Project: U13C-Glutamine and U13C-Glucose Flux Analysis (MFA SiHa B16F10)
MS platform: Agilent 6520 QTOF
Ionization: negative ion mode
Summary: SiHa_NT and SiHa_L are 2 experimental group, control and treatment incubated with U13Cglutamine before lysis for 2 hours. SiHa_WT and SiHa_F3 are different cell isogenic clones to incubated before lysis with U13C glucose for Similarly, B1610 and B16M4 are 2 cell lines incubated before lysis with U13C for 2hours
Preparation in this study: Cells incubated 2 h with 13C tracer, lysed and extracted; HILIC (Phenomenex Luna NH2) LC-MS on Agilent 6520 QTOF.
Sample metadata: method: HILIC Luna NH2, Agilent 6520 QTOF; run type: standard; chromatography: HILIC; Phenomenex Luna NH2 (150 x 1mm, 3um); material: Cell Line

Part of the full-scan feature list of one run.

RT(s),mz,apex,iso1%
1076,553.771,8.0e3,-
1076,808.648,5.8e3,-
1076,256.871,4.9e3,-
1078,415.826,7.4e3,-
1078,256.963,5.7e3,-
1079,552.771,2.4e4,-
1079,363.826,4.2e3,30
1080,504.818,4.1e3,-
1080,632.745,3.3e3,-
1081,412.826,1.1e5,-
1081,258.923,3.4e3,-
1082,491.803,3.7e4,-
1082,431.836,3.6e4,-
1082,432.835,3.2e4,-
1083,292.893,4.4e5,-
1083,628.748,3.2e4,-
1083,671.705,6.1e3,-
1084,352.859,1.9e5,-
1085,416.826,3.7e3,-
1091,810.648,3.9e3,-
1113,632.746,3.4e3,-
1114,363.825,3.5e3,-
1115,672.710,6.2e3,-
1125,335.904,4.9e3,-
1126,808.649,5.7e3,-
1126,395.874,3.6e3,-
1127,688.715,7.0e3,49
1129,554.770,4.3e3,-
1129,810.647,3.8e3,-
1129,253.021,3.1e3,-
1130,356.856,4.1e3,-
1136,175.043,5.4e3,-
1138,957.974,3.6e3,-
1139,748.682,8.7e3,-
1139,415.826,7.3e3,-
1140,374.866,5.6e3,-
1143,416.822,3.4e3,-
1144,494.800,5.3e3,-
1144,809.649,3.7e3,-
1146,750.682,5.6e3,-
